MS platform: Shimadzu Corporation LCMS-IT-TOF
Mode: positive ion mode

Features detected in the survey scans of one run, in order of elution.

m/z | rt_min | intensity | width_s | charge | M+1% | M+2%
401.280 | 10.30 | 2.4e5 | 4 | - | - | -
267.116 | 10.30 | 1.7e5 | 4 | - | - | -
453.199 | 10.30 | 1.5e5 | 5 | - | - | -
425.202 | 10.30 | 1.5e5 | 9 | - | - | -
329.001 | 10.30 | 1.2e5 | 11 | - | - | -
195.138 | 10.32 | 1.6e5 | 3 | - | - | -
214.087 | 10.32 | 1.5e5 | 39 | - | - | -
367.188 | 10.32 | 1.5e5 | 7 | - | - | -
325.199 | 10.34 | 1.9e5 | 6 | - | - | -
279.158 | 10.34 | 1.7e5 | 11 | - | - | -
200.126 | 10.34 | 1.4e5 | 4 | - | - | -
388.172 | 10.34 | 4.1e4 | 4 | - | - | -
483.152 | 10.35 | 9.9e4 | 4 | - | - | -
422.167 | 10.37 | 2.3e4 | 7 | - | - | -
448.138 | 10.39 | 1.4e5 | 9 | - | - | -
392.284 | 10.39 | 6.9e4 | 15 | - | - | -
301.146 | 10.39 | 4.3e4 | 7 | - | - | -
417.267 | 10.40 | 9.9e4 | 7 | - | - | -
441.203 | 10.44 | 3.1e5 | 4 | - | - | -
401.287 | 10.45 | 7.8e4 | 7 | - | - | -
164.038 | 10.47 | 1.1e5 | 8 | - | - | -
249.202 | 10.47 | 4.6e4 | 9 | - | - | -
264.121 | 10.49 | 3.6e5 | 4 | - | - | -
295.151 | 10.49 | 1.1e5 | 13 | - | - | -
366.192 | 10.49 | 2.3e4 | 4 | - | - | -
278.141 | 10.50 | 3.1e5 | 5 | - | - | -
381.197 | 10.50 | 1.5e5 | 7 | - | - | -
328.004 | 10.50 | 5.5e4 | 4 | - | - | -
329.008 | 10.50 | 5.3e4 | 6 | - | - | -
252.167 | 10.50 | 4.6e4 | 7 | - | - | -
385.180 | 10.52 | 2.7e5 | 6 | - | - | -
266.089 | 10.52 | 1.6e5 | 4 | - | - | -
427.213 | 10.52 | 1.6e5 | 10 | - | - | -
438.162 | 10.52 | 1.6e5 | 4 | - | - | -
314.177 | 10.52 | 1.4e5 | 3 | - | - | -
453.197 | 10.52 | 1.2e5 | 9 | - | - | -
330.008 | 10.52 | 3.0e4 | 7 | - | - | -
319.144 | 10.55 | 1.1e5 | 6 | - | - | -
408.173 | 10.55 | 1.1e5 | 8 | - | - | -
318.133 | 10.57 | 3.5e5 | 5 | - | - | -
337.157 | 10.60 | 1.3e5 | 9 | - | - | -
299.117 | 10.60 | 9.9e4 | 6 | - | - | -
363.176 | 10.60 | 7.3e4 | 4 | - | - | -
296.056 | 10.60 | 5.0e4 | 10 | - | - | -
339.177 | 10.62 | 2.6e5 | 7 | - | - | -
323.145 | 10.62 | 1.9e5 | 5 | - | - | -
417.149 | 10.62 | 1.1e5 | 7 | - | - | -
409.215 | 10.64 | 1.8e5 | 7 | - | - | -
414.257 | 10.64 | 5.1e4 | 17 | - | - | -
307.138 | 10.65 | 9.6e4 | 4 | - | - | -
413.248 | 10.67 | 3.1e5 | 10 | - | - | -
413.181 | 10.67 | 2.1e5 | 6 | - | - | -
299.126 | 10.69 | 1.4e5 | 4 | - | - | -
353.028 | 10.69 | 4.1e4 | 6 | - | - | -
357.254 | 10.69 | 3.3e4 | 16 | - | - | -
186.221 | 10.70 | 3.2e4 | 5 | - | - | -
341.182 | 10.70 | 3.0e4 | 7 | - | - | -
457.045 | 10.70 | 2.7e4 | 7 | - | - | -
441.207 | 10.72 | 2.4e5 | 7 | - | - | -
461.180 | 10.72 | 2.1e5 | 4 | - | - | -
149.027 | 10.72 | 3.0e4 | 5 | - | - | -
386.194 | 10.72 | 2.0e4 | 9 | - | - | -
397.251 | 10.74 | 3.6e5 | 15 | 1 | 16 | -
331.005 | 10.74 | 2.8e4 | 5 | - | - | -
374.155 | 10.80 | 1.1e5 | 8 | - | - | -
268.156 | 10.80 | 7.1e4 | 7 | - | - | -
502.063 | 10.80 | 3.2e4 | 10 | - | - | -
367.018 | 10.82 | 1.9e5 | 8 | 1 | 14 | -
443.054 | 10.82 | 6.9e4 | 12 | - | - | -
325.206 | 10.82 | 5.6e4 | 9 | - | - | -
462.065 | 10.82 | 4.3e4 | 12 | - | - | -
408.046 | 10.82 | 3.0e4 | 8 | - | - | -
290.146 | 10.82 | 2.7e4 | 7 | - | - | -
402.029 | 10.84 | 3.4e5 | 13 | - | - | -
459.028 | 10.84 | 2.1e5 | 14 | - | - | -
255.066 | 10.84 | 1.8e5 | 4 | - | - | -
478.032 | 10.84 | 1.7e5 | 7 | - | - | -
339.167 | 10.84 | 1.2e5 | 7 | - | - | -
427.076 | 10.84 | 9.7e4 | 10 | - | - | -
415.189 | 10.84 | 8.7e4 | 6 | - | - | -
481.067 | 10.85 | 6.8e4 | 8 | - | - | -
461.033 | 10.85 | 6.3e4 | 6 | - | - | -
362.165 | 10.85 | 4.3e4 | 10 | - | - | -
303.159 | 10.85 | 4.0e4 | 4 | - | - | -
327.001 | 10.87 | 1.3e5 | 14 | - | - | -
255.159 | 10.87 | 3.5e4 | 9 | - | - | -
262.161 | 10.87 | 2.4e4 | 6 | - | - | -
328.999 | 10.89 | 1.9e5 | 9 | - | - | -
370.016 | 10.89 | 1.8e5 | 4 | - | - | -
319.162 | 10.89 | 1.1e5 | 4 | - | - | -
361.001 | 10.89 | 3.6e4 | 10 | - | - | -
269.133 | 10.90 | 4.3e4 | 7 | - | - | -
357.265 | 10.90 | 3.6e4 | 15 | - | - | -
468.098 | 10.90 | 2.5e4 | 7 | - | - | -
500.052 | 10.92 | 1.6e5 | 11 | - | - | -
374.604 | 10.92 | 9.9e4 | 5 | - | - | -
267.125 | 10.92 | 5.0e4 | 7 | - | - | -
339.047 | 10.92 | 4.8e4 | 7 | - | - | -
520.060 | 10.92 | 2.3e4 | 8 | - | - | -
315.182 | 10.94 | 7.9e4 | 6 | - | - | -
374.962 | 10.94 | 5.3e4 | 5 | - | - | -
341.138 | 10.95 | 3.0e4 | 13 | - | - | -
372.234 | 10.97 | 1.4e5 | 6 | - | - | -
258.132 | 10.97 | 2.6e4 | 5 | - | - | -
295.150 | 10.99 | 1.7e5 | 4 | - | - | -
321.162 | 10.99 | 1.0e5 | 8 | - | - | -
279.156 | 10.99 | 9.7e4 | 9 | - | - | -
200.127 | 10.99 | 3.6e4 | 5 | - | - | -
485.227 | 11.00 | 7.6e4 | 5 | - | - | -
249.202 | 11.00 | 6.9e4 | 7 | - | - | -
299.096 | 11.00 | 6.8e4 | 6 | - | - | -
337.158 | 11.02 | 1.2e5 | 3 | - | - | -
387.193 | 11.02 | 4.6e4 | 6 | - | - | -
291.120 | 11.02 | 3.8e4 | 6 | - | - | -
397.183 | 11.04 | 3.1e5 | 4 | - | - | -
401.282 | 11.04 | 1.9e5 | 4 | - | - | -
409.212 | 11.04 | 1.8e5 | 10 | - | - | -
407.166 | 11.04 | 6.6e4 | 8 | - | - | -
399.267 | 11.05 | 1.9e5 | 6 | - | - | -
391.276 | 11.05 | 1.9e5 | 7 | - | - | -
339.176 | 11.05 | 3.1e4 | 7 | - | - | -
433.178 | 11.07 | 7.7e4 | 5 | - | - | -
427.219 | 11.07 | 7.4e4 | 9 | - | - | -
240.160 | 11.09 | 2.6e5 | 4 | - | - | -
280.151 | 11.09 | 2.1e5 | 5 | - | - | -
258.169 | 11.09 | 1.1e5 | 7 | - | - | -
272.067 | 11.09 | 9.6e4 | 7 | - | - | -
536.214 | 11.10 | 1.6e5 | 4 | - | - | -
295.149 | 11.10 | 5.0e4 | 4 | - | - | -
346.163 | 11.10 | 2.0e4 | 8 | - | - | -
445.198 | 11.12 | 4.5e4 | 5 | - | - | -
255.363 | 11.14 | 1.9e5 | 4 | - | - | -
368.121 | 11.14 | 9.9e4 | 5 | - | - | -
423.200 | 11.14 | 4.8e4 | 8 | - | - | -
214.087 | 11.15 | 1.3e5 | 27 | - | - | -
398.183 | 11.17 | 1.9e5 | 3 | - | - | -
311.192 | 11.17 | 5.8e4 | 6 | - | - | -
390.169 | 11.17 | 4.9e4 | 7 | - | - | -
372.222 | 11.19 | 7.6e4 | 6 | - | - | -
214.092 | 11.19 | 6.6e4 | 9 | - | - | -
415.260 | 11.19 | 5.1e4 | 11 | - | - | -
269.209 | 11.20 | 1.8e5 | 4 | - | - | -
236.126 | 11.20 | 9.2e4 | 8 | - | - | -
414.248 | 11.20 | 6.3e4 | 8 | - | - | -
237.141 | 11.20 | 3.0e4 | 12 | - | - | -
298.068 | 11.22 | 7.9e4 | 7 | - | - | -
214.144 | 11.22 | 3.5e4 | 8 | - | - | -
469.237 | 11.22 | 3.0e4 | 10 | - | - | -
330.996 | 11.25 | 3.0e4 | 13 | - | - | -
279.162 | 11.27 | 1.3e5 | 8 | - | - | -
586.383 | 11.27 | 1.3e5 | 4 | - | - | -
425.197 | 11.29 | 1.6e5 | 11 | - | - | -
455.192 | 11.29 | 8.4e4 | 9 | - | - | -
465.172 | 11.32 | 3.2e5 | 5 | - | - | -
461.212 | 11.32 | 1.1e5 | 5 | - | - | -
407.193 | 11.32 | 1.1e5 | 10 | - | - | -
295.150 | 11.32 | 7.3e4 | 17 | - | - | -
298.075 | 11.34 | 2.1e5 | 5 | - | - | -
342.131 | 11.34 | 1.6e5 | 5 | - | - | -
185.117 | 11.34 | 6.3e4 | 13 | - | - | -
442.213 | 11.34 | 3.0e4 | 10 | - | - | -
368.200 | 11.35 | 3.2e5 | 4 | - | - | -
282.107 | 11.35 | 1.1e5 | 7 | - | - | -
328.162 | 11.35 | 2.3e4 | 7 | - | - | -
441.206 | 11.37 | 2.2e5 | 7 | 1 | 14 | -
409.207 | 11.37 | 1.3e5 | 14 | - | - | -
344.142 | 11.40 | 3.5e5 | 5 | - | - | -
292.148 | 11.40 | 9.9e4 | 6 | - | - | -
331.005 | 11.40 | 2.7e4 | 10 | - | - | -
180.064 | 11.42 | 2.3e4 | 8 | - | - | -
423.199 | 11.44 | 3.5e4 | 5 | - | - | -
158.023 | 11.45 | 3.0e4 | 10 | - | - | -
475.243 | 11.47 | 3.2e5 | 4 | - | - | -
214.091 | 11.47 | 1.3e5 | 7 | - | - | -
401.275 | 11.49 | 1.4e5 | 6 | - | - | -
254.173 | 11.52 | 1.1e5 | 7 | - | - | -
301.139 | 11.55 | 1.4e5 | 7 | - | - | -
392.284 | 11.55 | 6.8e4 | 14 | - | - | -
344.145 | 11.57 | 8.1e4 | 6 | - | - | -
413.252 | 11.59 | 3.4e5 | 21 | - | - | -
441.204 | 11.59 | 1.5e5 | 5 | - | - | -
396.240 | 11.59 | 7.8e4 | 5 | - | - | -
393.223 | 11.60 | 2.7e5 | 6 | - | - | -
293.136 | 11.60 | 2.8e4 | 6 | - | - | -
391.281 | 11.62 | 2.4e5 | 53 | - | - | -
205.080 | 11.64 | 3.0e4 | 14 | - | - | -
325.195 | 11.67 | 3.0e5 | 4 | - | - | -
409.202 | 11.69 | 2.3e5 | 7 | - | - | -
430.179 | 11.69 | 1.6e5 | 4 | - | - | -
379.082 | 11.69 | 3.3e4 | 10 | - | - | -
201.996 | 11.69 | 3.0e4 | 15 | - | - | -
396.107 | 11.69 | 2.5e4 | 9 | - | - | -
417.217 | 11.69 | 2.0e4 | 7 | - | - | -
271.177 | 11.70 | 8.7e4 | 7 | - | - | -
423.201 | 11.70 | 2.3e4 | 8 | - | - | -
398.252 | 11.72 | 2.3e5 | 11 | - | - | -
283.138 | 11.74 | 6.4e4 | 8 | - | - | -
270.110 | 11.75 | 4.0e4 | 10 | - | - | -
321.162 | 11.77 | 6.6e4 | 13 | - | - | -
406.204 | 11.77 | 3.5e4 | 6 | - | - | -
244.155 | 11.82 | 3.6e5 | 5 | - | - | -
214.087 | 11.82 | 1.4e5 | 16 | - | - | -
355.048 | 11.82 | 4.6e4 | 10 | - | - | -
270.169 | 11.84 | 5.3e4 | 7 | - | - | -
663.939 | 11.87 | 1.9e5 | 4 | - | - | -
437.206 | 11.89 | 2.0e5 | 5 | - | - | -
319.137 | 11.89 | 7.6e4 | 7 | - | - | -
189.048 | 11.89 | 2.3e4 | 23 | - | - | -
389.108 | 11.92 | 1.2e5 | 4 | - | - | -
214.092 | 11.92 | 7.3e4 | 23 | - | - | -
444.293 | 11.94 | 2.7e5 | 4 | - | - | -
273.016 | 11.94 | 2.6e4 | 8 | - | - | -
435.192 | 11.95 | 2.0e5 | 4 | - | - | -
279.161 | 11.95 | 1.5e5 | 7 | - | - | -
439.188 | 11.95 | 1.0e5 | 10 | - | - | -
329.002 | 11.99 | 1.5e5 | 48 | - | - | -
357.265 | 11.99 | 3.0e4 | 6 | - | - | -
399.207 | 12.00 | 5.3e4 | 7 | - | - | -
401.196 | 12.04 | 3.0e4 | 7 | - | - | -
329.006 | 12.05 | 1.3e5 | 7 | - | - | -
400.261 | 12.05 | 4.8e4 | 6 | - | - | -
381.256 | 12.05 | 4.6e4 | 13 | - | - | -
301.147 | 12.07 | 8.7e4 | 11 | - | - | -
271.186 | 12.09 | 6.9e4 | 16 | - | - | -
314.135 | 12.10 | 1.1e5 | 7 | - | - | -
287.092 | 12.10 | 4.3e4 | 5 | - | - | -
392.190 | 12.12 | 3.2e5 | 4 | - | - | -
435.191 | 12.12 | 1.3e5 | 5 | - | - | -
414.259 | 12.12 | 9.8e4 | 8 | - | - | -
321.162 | 12.15 | 1.2e5 | 6 | - | - | -
425.202 | 12.15 | 3.2e4 | 11 | - | - | -
149.027 | 12.15 | 2.3e4 | 11 | - | - | -
413.256 | 12.17 | 2.1e5 | 8 | - | - | -
409.215 | 12.17 | 1.4e5 | 11 | 1 | 22 | -
425.212 | 12.17 | 1.1e5 | 8 | - | - | -
249.202 | 12.17 | 3.6e4 | 9 | - | - | -
214.087 | 12.19 | 1.2e5 | 19 | - | - | -
398.250 | 12.19 | 5.5e4 | 7 | - | - | -
449.205 | 12.22 | 1.7e5 | 6 | - | - | -
327.003 | 12.22 | 8.9e4 | 20 | - | - | -
337.230 | 12.30 | 9.1e4 | 6 | - | - | -
349.116 | 12.34 | 1.1e5 | 4 | - | - | -
891.473 | 12.35 | 3.2e5 | 5 | - | - | -
214.085 | 12.35 | 3.7e4 | 5 | - | - | -
273.666 | 12.35 | 2.0e4 | 4 | - | - | -
813.796 | 12.39 | 1.2e5 | 6 | - | - | -
814.410 | 12.44 | 1.5e5 | 7 | - | - | -
1039.394 | 12.45 | 2.9e5 | 8 | - | - | -
934.835 | 12.45 | 1.5e5 | 10 | - | - | -
400.269 | 12.45 | 1.4e5 | 5 | - | - | -
888.902 | 12.47 | 2.9e5 | 7 | - | - | -
279.164 | 12.47 | 5.8e4 | 7 | - | - | -
1169.652 | 12.49 | 4.3e4 | 11 | - | - | -
984.481 | 12.54 | 1.6e5 | 11 | - | - | -
1100.947 | 12.54 | 3.3e4 | 9 | - | - | -
214.086 | 12.57 | 7.1e4 | 9 | - | - | -
851.337 | 12.59 | 3.5e5 | 5 | - | - | -
984.370 | 12.60 | 1.4e5 | 7 | - | - | -
258.171 | 12.62 | 9.1e4 | 6 | - | - | -
850.837 | 12.64 | 2.8e5 | 12 | - | - | -
982.231 | 12.64 | 1.7e5 | 10 | - | - | -
279.156 | 12.65 | 5.3e4 | 8 | - | - | -
1169.127 | 12.69 | 1.3e5 | 11 | - | - | -
272.186 | 12.70 | 1.8e5 | 4 | - | - | -
254.173 | 12.70 | 1.2e5 | 6 | - | - | -
214.093 | 12.74 | 3.5e4 | 6 | - | - | -
891.732 | 12.75 | 1.7e5 | 5 | - | - | -
1165.554 | 12.75 | 5.5e4 | 8 | - | - | -
271.445 | 12.85 | 3.6e5 | 4 | - | - | -
271.367 | 12.87 | 1.8e5 | 5 | 1 | 22 | -
328.119 | 12.90 | 3.0e5 | 4 | - | - | -
214.091 | 12.90 | 9.9e4 | 7 | - | - | -
681.358 | 12.92 | 3.6e4 | 6 | - | - | -
517.242 | 12.95 | 7.5e4 | 4 | - | - | -
164.038 | 12.97 | 8.4e4 | 10 | - | - | -
1169.397 | 12.99 | 2.2e5 | 6 | - | - | -
329.009 | 12.99 | 5.1e4 | 22 | - | - | -
1169.186 | 13.00 | 2.2e5 | 10 | - | - | -
393.275 | 13.05 | 1.8e5 | 5 | - | - | -
249.201 | 13.07 | 6.3e4 | 16 | - | - | -
337.231 | 13.07 | 5.9e4 | 6 | - | - | -
425.211 | 13.09 | 2.4e5 | 5 | - | - | -
1101.520 | 13.09 | 5.6e4 | 5 | - | - | -
437.192 | 13.12 | 9.8e4 | 5 | - | - | -
455.129 | 13.14 | 1.6e5 | 5 | - | - | -
329.001 | 13.14 | 1.0e5 | 13 | - | - | -
985.557 | 13.14 | 9.2e4 | 6 | - | - | -
256.157 | 13.15 | 1.4e5 | 4 | - | - | -
240.123 | 13.20 | 1.4e5 | 4 | - | - | -
301.068 | 13.22 | 6.1e4 | 6 | - | - | -
512.194 | 13.24 | 1.2e5 | 7 | - | - | -
528.190 | 13.25 | 1.3e5 | 7 | - | - | -
674.258 | 13.25 | 1.1e5 | 7 | - | - | -
936.280 | 13.29 | 2.7e4 | 8 | - | - | -
366.136 | 13.30 | 6.3e4 | 19 | - | - | -
337.230 | 13.30 | 2.4e4 | 12 | - | - | -
279.157 | 13.32 | 1.4e5 | 5 | - | - | -
392.285 | 13.39 | 8.1e4 | 16 | - | - | -
244.192 | 13.45 | 3.6e5 | 4 | - | - | -
226.180 | 13.45 | 2.4e5 | 4 | - | - | -
417.217 | 13.47 | 2.7e4 | 9 | - | - | -
395.235 | 13.50 | 1.1e5 | 6 | - | - | -
334.160 | 13.50 | 7.2e4 | 9 | - | - | -
341.191 | 13.50 | 1.7e4 | 11 | - | - | -
249.210 | 13.52 | 3.3e4 | 8 | - | - | -
228.158 | 13.59 | 4.3e4 | 7 | - | - | -
365.187 | 13.59 | 2.3e4 | 7 | - | - | -
279.156 | 13.60 | 4.9e4 | 9 | - | - | -
393.213 | 13.62 | 3.5e4 | 8 | - | - | -
393.223 | 13.64 | 1.2e5 | 6 | - | - | -
214.092 | 13.65 | 1.1e5 | 5 | - | - | -
528.186 | 13.65 | 2.3e4 | 5 | - | - | -
366.137 | 13.72 | 6.1e4 | 8 | - | - | -
512.195 | 13.72 | 4.6e4 | 14 | - | - | -
347.186 | 13.72 | 3.5e4 | 11 | - | - | -
401.273 | 13.80 | 3.7e5 | 3 | - | - | -
577.335 | 13.80 | 2.3e5 | 7 | - | - | -
413.260 | 13.82 | 9.0e4 | 16 | - | - | -
395.235 | 13.82 | 4.6e4 | 9 | - | - | -
264.160 | 13.84 | 1.8e5 | 3 | - | - | -
286.141 | 13.84 | 1.4e5 | 7 | - | - | -
271.186 | 13.84 | 6.6e4 | 5 | - | - | -
528.186 | 13.87 | 2.3e4 | 14 | - | - | -
313.196 | 13.89 | 2.0e5 | 5 | - | - | -
381.258 | 13.89 | 1.3e5 | 8 | - | - | -
393.216 | 13.89 | 8.8e4 | 5 | - | - | -
414.270 | 13.89 | 2.0e4 | 6 | - | - | -
527.311 | 13.90 | 8.1e4 | 6 | - | - | -
249.210 | 13.90 | 2.8e4 | 10 | - | - | -
409.214 | 13.92 | 3.5e4 | 7 | - | - | -
329.002 | 13.94 | 1.4e5 | 37 | - | - | -
291.213 | 13.94 | 8.3e4 | 7 | - | - | -
294.167 | 13.94 | 5.1e4 | 4 | - | - | -
325.151 | 13.97 | 3.0e5 | 9 | - | - | -
383.256 | 13.97 | 1.8e5 | 4 | - | - | -
214.086 | 13.97 | 1.1e5 | 10 | - | - | -
395.233 | 13.99 | 5.6e4 | 21 | - | - | -
149.027 | 13.99 | 3.0e4 | 13 | - | - | -
397.254 | 14.02 | 1.3e5 | 5 | - | - | -
331.006 | 14.07 | 2.8e4 | 15 | - | - | -
369.119 | 14.07 | 2.6e4 | 6 | - | - | -
301.147 | 14.09 | 2.5e4 | 14 | - | - | -
413.266 | 14.10 | 8.7e4 | 5 | 1 | 31 | -
279.155 | 14.12 | 1.3e5 | 7 | - | - | -
392.284 | 14.12 | 7.3e4 | 14 | - | - | -
393.224 | 14.12 | 5.7e4 | 7 | - | - | -
329.007 | 14.14 | 1.2e5 | 12 | - | - | -
149.027 | 14.15 | 2.7e4 | 6 | - | - | -
321.163 | 14.17 | 2.0e4 | 5 | - | - | -
381.311 | 14.19 | 1.8e5 | 4 | - | - | -
214.092 | 14.25 | 7.3e4 | 19 | - | - | -
228.193 | 14.30 | 5.6e4 | 8 | - | - | -
272.189 | 14.39 | 1.9e5 | 5 | - | - | -
527.296 | 14.44 | 2.8e4 | 7 | - | - | -
329.007 | 14.45 | 1.0e5 | 14 | - | - | -
315.214 | 14.45 | 4.8e4 | 8 | - | - | -
266.231 | 14.49 | 8.9e4 | 10 | - | - | -
393.222 | 14.49 | 7.3e4 | 6 | - | - | -
368.145 | 14.52 | 1.8e5 | 5 | - | - | -
526.290 | 14.54 | 1.8e5 | 10 | - | - | -
400.085 | 14.55 | 2.3e4 | 4 | - | - | -
301.138 | 14.57 | 2.3e4 | 5 | - | - | -
414.270 | 14.60 | 3.0e4 | 19 | - | - | -
329.001 | 14.62 | 1.3e5 | 13 | - | - | -
184.984 | 14.62 | 3.0e4 | 8 | - | - | -
413.261 | 14.65 | 1.3e5 | 25 | - | - | -
214.092 | 14.65 | 9.7e4 | 27 | - | - | -
331.005 | 14.69 | 2.8e4 | 17 | - | - | -
348.196 | 14.72 | 2.6e5 | 3 | - | - | -
379.250 | 14.74 | 2.6e4 | 10 | - | - | -
301.139 | 14.75 | 4.2e4 | 11 | - | - | -
413.267 | 14.79 | 1.3e5 | 10 | - | - | -
149.025 | 14.85 | 1.3e5 | 7 | - | - | -
392.284 | 14.85 | 5.8e4 | 13 | - | - | -
214.088 | 14.89 | 1.4e5 | 10 | - | - | -
279.156 | 14.92 | 6.5e4 | 7 | - | - | -
414.270 | 14.92 | 3.0e4 | 13 | - | - | -
249.209 | 14.94 | 9.6e4 | 13 | - | - | -
272.195 | 14.95 | 2.3e4 | 7 | - | - | -
214.254 | 14.95 | 2.3e4 | 9 | - | - | -
271.187 | 14.97 | 1.6e5 | 28 | - | - | -
331.004 | 14.97 | 2.6e4 | 11 | - | - | -
595.350 | 15.00 | 1.9e5 | 3 | - | - | -
385.263 | 15.05 | 3.4e4 | 8 | - | - | -
526.296 | 15.07 | 1.5e5 | 22 | - | - | -
279.156 | 15.14 | 5.1e4 | 12 | - | - | -
214.091 | 15.15 | 1.2e5 | 9 | - | - | -
327.338 | 15.15 | 4.7e4 | 4 | - | - | -
252.997 | 15.19 | 3.1e5 | 5 | - | - | -
352.980 | 15.19 | 1.8e5 | 5 | - | - | -
214.087 | 15.19 | 1.4e5 | 10 | - | - | -
414.270 | 15.27 | 3.7e4 | 14 | - | - | -
527.296 | 15.27 | 3.3e4 | 10 | - | - | -
307.246 | 15.29 | 3.2e5 | 5 | - | - | -
249.210 | 15.29 | 4.2e4 | 25 | - | - | -
526.289 | 15.32 | 1.7e5 | 5 | - | - | -
392.294 | 15.32 | 3.4e4 | 14 | - | - | -
415.767 | 15.37 | 3.8e4 | 6 | - | - | -
180.064 | 15.40 | 2.4e4 | 5 | - | - | -
792.595 | 15.40 | 2.2e4 | 9 | - | - | -
